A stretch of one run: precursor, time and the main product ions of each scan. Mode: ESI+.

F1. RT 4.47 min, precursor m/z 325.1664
81.0691[7.5]
83.0303[5.8]
93.0713[4.4]
107.0880[8.5]
109.0446[100.0]
110.0476[5.0]
116.0502[7.7]
123.0421[6.0]
123.0811[3.8]
130.0656[5.2]
138.0512[7.2]
142.0627[5.4]
147.0835[3.8]
159.1143[5.0]
166.0667[9.7]
170.0566[5.5]
172.1164[4.4]
179.0680[4.3]
193.0858[4.1]
215.1407[4.9]
220.0592[4.3]
221.0607[8.2]
227.0757[8.9]
234.0699[23.6]
235.0863[6.0]
237.1371[5.2]
242.0952[4.5]
246.0813[5.3]
247.0785[19.0]
248.0812[5.1]
250.0984[5.0]
261.0890[4.0]
262.1014[32.5]
263.1041[4.7]
323.1408[5.1]
325.1644[8.9]

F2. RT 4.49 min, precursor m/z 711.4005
136.0716[7.2]
199.1447[7.1]
199.1753[36.1]
203.1149[6.3]
227.1723[100.0]
228.1742[21.3]
229.1557[10.7]
230.1526[7.1]
300.1766[6.5]
321.1231[5.1]
322.1791[6.2]
326.2412[65.7]
327.2402[15.4]
342.1928[5.4]
362.1969[5.4]
376.2209[10.4]
381.1084[5.4]
397.2835[8.1]
397.3103[6.5]
418.2081[5.9]
425.3147[37.8]
426.3049[12.7]
441.1959[5.8]
475.2861[12.0]
489.3472[6.7]
490.3027[13.1]
542.1499[6.5]
544.3455[5.4]
560.3875[15.8]
586.2609[5.6]
587.2861[8.4]
588.3767[12.2]
589.3958[6.4]
672.3598[5.4]
709.3299[6.1]
711.3937[9.7]

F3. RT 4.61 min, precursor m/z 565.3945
108.9950[3.6]
114.1016[3.6]
115.0850[9.4]
137.0924[3.7]
158.0883[6.8]
159.0766[3.7]
165.0910[4.2]
180.0988[4.6]
181.0793[6.9]
184.1016[5.3]
195.0913[3.5]
199.0747[5.2]
201.1565[5.8]
204.0237[3.7]
223.1397[4.4]
239.0764[4.3]
242.1861[5.6]
243.0298[4.0]
255.1825[5.4]
279.1140[3.5]
283.1405[4.0]
295.1184[3.9]
319.2325[5.3]
331.1362[4.0]
335.1403[4.5]
337.2431[12.2]
338.2505[5.0]
344.2126[4.0]
345.1256[4.2]
387.2675[4.2]
412.2795[14.5]
421.1428[3.7]
470.2790[23.6]
471.3358[3.9]
545.2284[3.6]
565.3895[100.0]

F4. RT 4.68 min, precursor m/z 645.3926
121.1043[2.0]
158.0796[3.1]
185.1330[2.8]
199.1432[2.3]
209.1349[2.4]
227.1379[4.8]
227.1850[2.2]
304.1947[2.1]
319.2365[4.2]
337.2521[32.5]
338.2515[9.9]
412.2804[100.0]
413.2845[23.2]
414.2945[2.3]
430.2915[39.2]
431.2974[9.1]
448.3005[10.6]
449.3064[3.0]
466.3153[12.1]

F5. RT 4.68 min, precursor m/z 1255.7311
337.2507[5.1]
430.2882[15.3]
448.3034[25.8]
464.2614[5.0]
465.2978[4.8]
466.3122[100.0]
467.3136[19.8]
523.2802[4.8]
628.3690[36.8]
629.3819[9.7]
630.3857[5.8]
650.3327[5.6]
652.3536[5.9]
688.4194[4.9]
878.0089[5.5]
1189.3586[4.7]

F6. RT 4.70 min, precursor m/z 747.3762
153.0388[2.5]
156.0759[2.6]
185.1346[2.7]
225.1036[2.3]
241.1882[4.6]
245.1474[8.1]
246.1545[2.3]
248.1684[2.8]
249.1844[3.3]
251.1288[2.8]
259.1658[2.3]
267.2527[2.4]
294.1444[3.1]
314.1773[2.9]
333.1196[2.9]
337.2470[4.1]
338.2517[2.7]
355.2592[100.0]
356.2676[26.6]
357.2237[2.9]
373.2724[43.6]
374.2727[9.0]
375.2713[4.2]
391.2747[4.8]
409.2811[2.8]
466.3076[2.7]
494.2635[2.5]
513.2648[2.3]
531.2915[2.4]
704.3058[2.3]

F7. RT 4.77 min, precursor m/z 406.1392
95.0879[6.5]
109.0712[7.4]
137.0858[5.7]
138.0548[4.9]
146.0288[5.3]
199.1388[5.8]
205.0723[6.2]
206.0827[7.1]
207.0924[9.0]
211.0661[4.9]
234.0719[9.9]
236.0746[9.6]
263.0799[100.0]
264.0833[15.6]
265.0876[8.2]
273.0487[6.4]
273.1246[5.2]
277.1295[6.5]
281.0931[12.3]
299.1392[5.2]
309.0884[9.2]
351.1755[5.9]

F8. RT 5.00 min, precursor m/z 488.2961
137.0697[6.1]
147.1136[12.3]
211.1372[7.0]
212.0827[4.7]
221.1425[6.0]
248.1198[8.2]
251.0845[5.3]
251.1358[4.7]
413.2668[13.4]
417.1180[4.7]
432.2962[5.2]
470.2882[10.7]
471.2914[4.8]
488.2992[100.0]

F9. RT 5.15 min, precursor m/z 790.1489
86.0953[7.5]
120.0782[47.7]
129.1009[4.7]
136.0745[39.2]
146.0897[4.9]
191.1172[5.4]
200.0995[10.6]
213.1539[4.9]
219.1099[16.7]
240.0925[7.0]
242.1514[6.0]
257.1224[5.3]
263.1361[100.0]
264.1392[20.8]
276.1705[5.3]
299.1341[5.9]
317.1465[5.9]
320.0729[7.7]
333.0647[4.9]
347.1703[8.5]
351.0771[8.9]
363.1648[6.6]
391.1875[6.0]
405.2125[9.9]
462.1174[4.9]
475.1615[11.4]
479.1445[5.3]
485.1462[29.2]
486.1485[6.9]
534.2691[9.8]
596.1790[5.2]
596.9965[5.6]
613.2086[16.3]
614.2186[7.8]
724.2393[11.6]
741.2684[18.5]

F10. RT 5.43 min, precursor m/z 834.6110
337.2518[2.1]
355.2627[60.1]
356.2654[15.8]
357.2696[2.4]
373.2733[100.0]
374.2769[25.1]
375.2830[3.7]
391.2855[13.0]
392.2885[2.3]
426.3217[49.2]
427.3256[13.2]
428.3277[2.7]
431.2794[5.7]
817.5835[6.6]
818.5939[2.7]

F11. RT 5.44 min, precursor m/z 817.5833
337.2493[3.5]
355.2592[100.0]
356.2625[26.5]
357.2628[2.9]
373.2696[88.2]
374.2734[20.7]
375.2762[2.8]
391.2796[2.9]

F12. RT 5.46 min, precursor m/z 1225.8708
245.1538[3.2]
355.2604[24.3]
356.2618[6.3]
357.2734[3.4]
373.2697[85.9]
374.2755[13.6]
375.2798[8.7]
391.2789[15.0]
392.2843[4.3]
401.2066[2.3]
427.3022[2.6]
428.3521[2.5]
781.5627[5.4]
782.5745[3.9]
799.5499[9.6]
800.5710[8.0]
813.4626[2.6]
817.5847[100.0]
818.5891[53.5]
818.6890[2.6]
819.5259[3.3]
819.5958[16.5]
820.5840[6.1]
821.3801[2.1]
1183.2241[2.4]
1202.7156[2.4]

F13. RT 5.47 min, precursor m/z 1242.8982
155.0661[3.1]
249.1301[2.1]
355.2566[7.8]
373.2723[23.3]
374.2744[5.5]
375.2762[2.9]
389.2460[2.3]
391.2890[6.3]
426.2627[3.1]
426.3196[100.0]
427.3232[35.7]
431.2675[4.7]
785.6856[2.1]
799.5764[6.6]
817.5848[84.9]
818.5865[54.3]
819.5776[12.5]
834.6125[37.8]
835.6162[22.3]
836.6023[5.5]
838.2259[2.0]
839.5560[7.0]

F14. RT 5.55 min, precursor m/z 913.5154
115.0452[5.7]
121.1030[5.4]
141.0185[11.8]
142.0183[5.4]
147.0673[15.8]
151.1543[7.2]
165.0723[7.7]
175.1506[8.8]
191.1829[5.7]
195.1705[9.3]
203.1751[13.7]
205.1873[5.4]
217.1879[9.4]
219.1717[9.7]
221.1865[18.5]
227.1895[7.1]
229.1949[6.8]
233.1959[7.3]
244.0857[5.4]
261.2208[6.2]
281.0951[5.6]
282.2291[5.7]
287.0723[6.8]
313.2481[7.5]
315.2695[14.0]
323.0923[8.9]
405.3387[10.2]
423.3596[72.1]
424.3643[29.3]
425.3632[11.9]
441.3749[100.0]
442.3727[18.5]
450.3282[6.2]
583.3327[5.7]
599.3884[13.2]
600.3795[8.7]

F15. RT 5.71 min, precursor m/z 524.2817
87.0455[8.5]
113.1052[6.1]
119.0878[6.7]
155.1402[7.0]
177.0858[6.0]
179.0963[10.6]
191.0971[5.8]
193.1241[6.1]
209.0774[6.2]
214.1438[8.2]
217.1189[8.0]
219.0319[6.7]
225.1064[6.9]
243.1803[6.4]
246.1602[9.1]
251.1203[9.1]
255.1159[7.9]
257.1488[6.3]
257.1982[7.4]
266.1239[6.2]
267.1188[7.6]
271.1336[6.0]
271.1696[10.0]
272.0328[5.5]
279.1689[6.9]
287.1983[6.3]
295.2105[5.5]
297.1671[6.1]
299.1258[10.1]
313.2147[100.0]
314.2149[14.1]
331.2210[16.9]
337.2532[8.2]
469.3394[5.8]
486.3637[5.8]
506.2332[5.7]

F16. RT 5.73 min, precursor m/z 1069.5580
111.0435[3.8]
129.0532[4.3]
134.1022[3.5]
141.0195[7.9]
145.0475[41.2]
147.0636[6.2]
163.0609[6.2]
165.0770[5.3]
179.1803[5.9]
201.1583[4.0]
205.1576[6.2]
217.1934[6.5]
219.1759[5.9]
242.2042[7.8]
261.2253[3.4]
287.0695[3.9]
309.1125[5.3]
323.1073[5.1]
339.0944[3.7]
365.3196[9.2]
405.3514[25.0]
406.3534[10.2]
423.3599[100.0]
424.3614[26.0]
425.3623[4.1]
441.3746[10.6]
549.3804[4.9]
567.4022[26.8]
568.4043[14.7]
581.3787[9.3]
582.3745[3.6]
585.4240[3.5]
599.3893[6.9]
725.4307[4.0]
743.4397[8.3]
925.4991[3.5]

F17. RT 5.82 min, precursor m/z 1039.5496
111.0415[7.3]
127.0366[10.6]
141.0184[13.8]
145.0509[40.1]
147.0640[20.9]
152.1188[7.3]
169.0493[7.3]
179.1363[8.5]
201.1715[7.6]
203.1841[10.0]
205.2058[6.4]
217.1825[6.6]
219.2064[9.0]
231.0903[10.0]
263.1309[15.6]
279.0994[16.9]
305.0806[7.4]
405.3523[25.6]
423.3590[100.0]
424.3569[35.8]
425.3532[17.1]
441.3685[12.5]
499.1479[6.7]
545.2106[6.5]
549.3755[7.5]
567.4061[23.4]
568.3989[35.3]
581.3748[9.7]
599.4052[12.5]
725.4283[14.9]
726.4296[6.9]
743.4171[6.8]
1008.9958[8.5]
1036.1813[7.3]
1036.5292[6.6]
1036.8488[8.5]

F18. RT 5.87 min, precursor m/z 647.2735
136.0755[5.1]
190.0887[15.0]
207.1187[5.7]
209.0725[6.4]
214.0803[5.5]
240.1220[6.2]
240.1597[5.8]
253.1495[8.2]
255.1098[16.2]
265.0965[7.7]
268.1083[6.6]
271.1460[8.4]
274.0975[5.7]
285.1152[6.4]
286.1265[8.5]
287.1361[7.5]
297.1089[5.9]
299.1371[100.0]
300.1463[17.2]
301.1160[17.9]
303.1338[6.4]
314.2164[5.8]
317.1038[6.8]
326.1190[6.2]
327.1334[13.0]
328.1527[7.6]
329.1367[8.6]
337.1932[5.9]
383.1643[6.4]
397.1856[7.3]
414.1662[8.3]
441.1654[10.7]
442.1661[9.7]
443.1744[12.5]
496.2105[8.0]
647.2683[21.6]

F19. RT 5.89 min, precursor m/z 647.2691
115.0352[3.1]
148.0775[3.1]
174.0908[5.5]
190.0845[6.3]
197.0745[4.3]
205.0957[12.6]
207.1130[3.7]
215.0881[5.0]
216.1060[3.0]
229.0953[4.6]
230.0753[3.4]
255.1086[20.3]
256.1115[3.4]
270.1083[3.8]
283.1040[4.1]
283.1304[3.1]
285.1159[11.5]
286.1280[6.1]
299.1353[100.0]
300.1385[25.4]
301.1114[16.3]
302.1207[3.4]
303.1307[3.2]
313.1072[3.7]
313.1478[3.1]
321.1330[3.6]
326.1222[4.9]
327.1342[7.8]
329.1477[9.5]
331.1240[5.3]
413.1655[4.4]
441.1611[14.8]
443.1772[7.6]
494.1749[4.1]
515.2255[6.0]
647.2621[27.6]

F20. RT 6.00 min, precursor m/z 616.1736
137.0550[1.7]
159.1185[1.3]
177.1285[1.4]
197.0681[1.5]
199.0231[1.5]
208.0943[1.8]
215.0318[1.3]
233.0954[1.3]
236.1261[1.2]
237.1060[1.3]
239.1255[1.4]
251.0704[1.5]
258.9098[1.9]
279.2703[1.2]
281.1784[1.7]
293.1743[2.1]
297.1566[1.5]
319.1073[1.9]
327.1497[1.2]
333.2675[1.5]
341.2612[1.4]
350.9712[1.6]
354.1438[1.3]
354.8404[1.4]
381.2192[1.7]
429.2188[1.4]
498.1541[4.6]
543.1486[2.4]
555.1559[4.1]
556.1574[1.8]
557.1562[42.4]
558.1651[13.7]
559.1544[2.6]
614.1780[9.0]
614.4213[1.3]
616.1747[100.0]

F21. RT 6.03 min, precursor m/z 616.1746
498.1556[3.1]
555.1679[3.4]
556.1733[1.1]
557.1614[47.2]
558.1644[18.3]
559.1583[2.9]
614.1772[4.5]
616.1777[100.0]

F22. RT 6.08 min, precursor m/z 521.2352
97.0686[5.7]
113.0242[10.9]
119.0848[7.2]
123.0462[6.0]
133.1020[4.9]
147.0779[15.4]
157.0663[4.7]
162.1253[5.0]
165.0861[16.1]
184.0738[10.1]
193.1219[26.5]
205.0688[4.6]
212.1207[5.7]
215.0642[6.7]
217.1190[5.9]
231.1400[16.3]
235.1676[9.4]
239.1672[5.3]
243.1405[7.8]
245.1495[6.7]
257.1485[10.1]
269.1567[5.0]
271.1278[10.9]
281.1851[5.4]
282.1925[6.4]
298.1969[5.4]
299.1997[89.1]
300.1980[19.2]
327.1932[100.0]
328.1984[24.1]
335.1969[4.6]
345.2003[86.5]
346.2084[7.6]
347.2249[5.6]
455.2020[7.6]
519.3380[6.2]

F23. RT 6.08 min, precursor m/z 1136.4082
259.0861[2.7]
433.2282[3.7]
537.2527[2.8]
614.1740[8.3]
615.1893[4.5]
615.2678[3.0]
616.1760[100.0]
616.2894[3.9]
617.1773[24.3]
618.1837[10.3]
634.1631[3.4]
1134.5658[2.7]

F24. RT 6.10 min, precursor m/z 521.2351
91.0512[4.3]
113.0243[5.2]
123.0416[5.8]
131.0334[6.8]
145.0642[4.5]
147.0798[9.0]
161.0954[5.7]
181.0776[5.4]
184.0719[14.5]
187.0713[13.1]
193.1197[40.3]
194.1214[11.3]
201.0543[12.0]
207.1376[5.0]
215.1376[4.6]
217.1209[6.5]
228.1168[4.2]
229.1217[14.1]
231.1390[8.0]
235.1649[11.8]
243.1312[11.8]
244.1452[6.6]
257.1128[6.5]
259.1330[5.2]
260.1739[4.2]
271.1337[6.3]
281.1873[4.0]
285.1507[10.8]
297.1845[4.8]
299.1970[86.3]
300.2000[14.3]
303.1588[4.1]
327.1906[100.0]
328.2000[16.0]
345.2015[73.1]
346.2061[24.2]

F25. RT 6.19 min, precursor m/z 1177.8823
339.2656[5.5]
357.2755[100.0]
358.2769[28.1]
375.2845[20.0]
376.2891[13.1]
377.3094[2.4]
393.2931[9.0]
749.5693[4.5]
785.5811[11.5]
786.5963[7.3]

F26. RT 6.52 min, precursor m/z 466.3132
134.0643[2.6]
135.0295[2.8]
136.0360[5.0]
148.0368[2.0]
154.0505[2.7]
166.0464[5.4]
179.1047[2.2]
180.0958[2.6]
195.1107[2.4]
195.1720[2.8]
204.0806[2.1]
217.1205[2.3]
237.0818[2.4]
265.9930[2.4]
275.1184[2.5]
330.2395[46.6]
331.2439[13.0]
348.2501[100.0]
349.2473[13.7]
369.1642[2.3]

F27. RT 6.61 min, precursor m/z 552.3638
81.0708[3.0]
95.0884[4.5]
120.0520[3.0]
121.0603[5.8]
123.0440[7.0]
129.0721[3.8]
131.0809[3.7]
148.0378[27.1]
149.0406[7.9]
149.1012[3.3]
157.0640[3.9]
166.0502[100.0]
167.0533[11.4]
168.0528[4.8]
169.0514[3.2]
193.0912[3.7]
197.0815[3.0]
199.1823[3.8]
205.0430[2.9]
207.0628[2.8]
209.0743[3.2]
215.0414[3.0]
218.9353[4.5]
240.1608[3.1]
266.1439[3.0]
293.1695[2.8]
299.0856[2.8]
327.2310[3.0]
337.1690[3.4]
423.1998[4.2]
435.1856[3.0]
449.3275[3.8]

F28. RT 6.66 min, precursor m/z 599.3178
98.9850[7.6]
109.0636[3.7]
119.0875[4.1]
131.0889[4.3]
135.1205[7.9]
137.1325[4.7]
149.0240[5.0]
151.0613[3.7]
155.0093[14.2]
156.0135[5.0]
171.0765[3.7]
191.1752[4.4]
195.1036[4.5]
197.0760[4.2]
209.1415[4.6]
216.1448[3.8]
219.1347[5.2]
221.1129[4.2]
247.1420[4.0]
253.0990[4.1]
261.0341[5.2]
265.2527[5.7]
267.1528[3.8]
283.1059[4.2]
293.1747[4.9]
329.1860[3.9]
339.2857[100.0]
340.2865[15.8]
341.2952[6.7]
420.2495[3.9]
425.2177[3.8]
439.2367[4.0]
466.2497[4.5]

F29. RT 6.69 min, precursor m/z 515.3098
104.1066[56.1]
104.1290[2.3]
146.9807[6.3]
184.0638[2.1]
313.2745[8.2]
415.2337[3.4]
459.2439[100.0]
460.2469[5.2]
478.3218[5.4]

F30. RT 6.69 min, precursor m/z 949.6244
104.1065[16.9]
125.0988[5.5]
184.0722[27.6]
459.2515[11.5]
478.3175[8.4]
496.3293[100.0]
497.3392[30.9]
498.3365[8.4]
518.3154[49.0]
519.3126[22.8]
520.3205[12.1]

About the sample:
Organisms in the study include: Homo sapiens, Bacteria
Mass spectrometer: Orbitrap Fusion
Preparation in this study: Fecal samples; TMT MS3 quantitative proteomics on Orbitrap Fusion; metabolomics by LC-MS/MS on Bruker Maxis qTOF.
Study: UC Severity Multiomics MSV000082094
